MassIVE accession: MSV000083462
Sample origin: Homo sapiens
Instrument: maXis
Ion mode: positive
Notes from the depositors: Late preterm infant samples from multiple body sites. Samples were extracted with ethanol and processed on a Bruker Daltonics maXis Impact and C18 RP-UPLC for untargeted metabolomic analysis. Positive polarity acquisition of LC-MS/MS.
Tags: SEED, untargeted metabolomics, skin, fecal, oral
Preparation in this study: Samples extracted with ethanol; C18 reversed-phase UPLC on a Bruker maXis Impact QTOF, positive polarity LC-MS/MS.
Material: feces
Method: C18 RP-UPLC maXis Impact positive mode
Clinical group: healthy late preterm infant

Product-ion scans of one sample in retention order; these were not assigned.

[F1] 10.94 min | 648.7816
m/z  int
117.0923  8
186.1261  4
331.2110  4
337.1075  17
351.2279  6
380.2478  6
389.2520  12
409.2696  8
409.7751  5
438.2905  9
447.2924  13
467.3131  7
496.3334  6
505.3361  13
525.3494  4
563.3792  7
621.4208  13
648.7796  100

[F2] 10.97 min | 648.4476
m/z  int
117.0906  5
157.1061  3
174.0740  3
175.1318  3
232.1148  3
313.1994  3
337.1057  5
380.2465  3
389.2504  7
409.2668  5
438.2910  6
447.2940  9
467.3073  4
496.3303  4
505.3376  8
563.3798  7
621.4199  5
648.4463  100

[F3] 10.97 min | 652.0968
m/z  int
174.0724  8
209.0328  5
249.0636  8
261.1368  5
307.1051  6
337.1075  20
423.1916  6
447.2914  5
505.3391  6
539.2721  6
563.3816  7
597.3181  5
621.4204  8
648.1161  9
648.4452  79
648.7798  100
649.1146  67
649.4502  20

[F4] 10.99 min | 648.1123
m/z  int
117.0912  5
174.0721  4
175.1361  4
203.0929  3
232.1152  5
337.1073  5
351.2264  3
380.2482  5
389.2517  8
409.2692  6
438.2906  6
447.2940  7
467.3105  5
496.3347  4
505.3370  8
563.3779  7
621.4214  7
648.1124  100

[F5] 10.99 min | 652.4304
m/z  int
174.0716  20
203.0945  16
209.0335  13
232.1155  23
247.0492  12
249.0634  21
307.1061  15
337.1066  57
365.1475  12
505.3357  15
563.3814  18
597.3111  14
621.4185  13
648.4464  13
648.7798  100
649.1144  89
649.4477  45
649.7844  12

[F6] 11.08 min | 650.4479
m/z  int
174.0739  2
203.0926  3
249.0623  2
307.1068  2
337.1069  10
365.1492  2
389.2537  2
447.2952  3
505.3340  3
563.3826  3
621.4224  3
648.1113  85
648.4466  100
648.7798  61

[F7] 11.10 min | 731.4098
m/z  int
89.0613  5
133.0865  9
144.0769  6
145.0706  4
147.0484  9
166.0914  7
177.1149  7
283.2561  4
359.0356  4
731.4112  100

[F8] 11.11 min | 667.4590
m/z  int
115.0775  5
117.0920  5
203.0954  7
232.1152  6
261.1345  5
262.1342  6
290.1552  4
389.2495  6
409.2717  5
438.2870  7
445.2773  5
447.2907  7
505.3365  6
563.3815  9
621.4196  7
665.3712  5
665.8718  8
667.4567  100

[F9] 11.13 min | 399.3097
m/z  int
115.9646  6
116.9740  4
133.9746  4
247.9320  3
379.3201  3
396.4218  14
397.2466  3
397.3318  3
397.4241  9
399.3101  100

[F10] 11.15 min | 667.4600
m/z  int
115.0762  6
117.0924  6
175.1335  4
186.1240  4
232.1124  4
233.1754  4
389.2509  7
409.2644  5
438.2867  5
445.2760  4
447.2949  8
505.3346  7
563.3801  4
621.4218  6
622.4277  4
665.3682  19
665.8754  16
667.4589  100

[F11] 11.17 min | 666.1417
m/z  int
117.0912  63
157.1042  48
175.1337  46
186.1260  59
313.1996  83
331.2115  48
380.2470  64
389.2530  91
409.2667  58
438.2927  90
447.2972  86
467.3132  50
496.3369  67
496.8273  46
505.3357  100
525.3533  60
563.3767  72
621.4230  80

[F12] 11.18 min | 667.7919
m/z  int
117.0919  6
175.1324  4
313.1997  4
380.2484  5
389.2550  6
409.2708  7
438.2936  3
438.7967  5
447.2917  8
467.3136  6
496.3334  6
505.3358  7
525.3583  4
563.3811  6
621.4194  6
665.3679  17
665.8730  19
667.7948  100
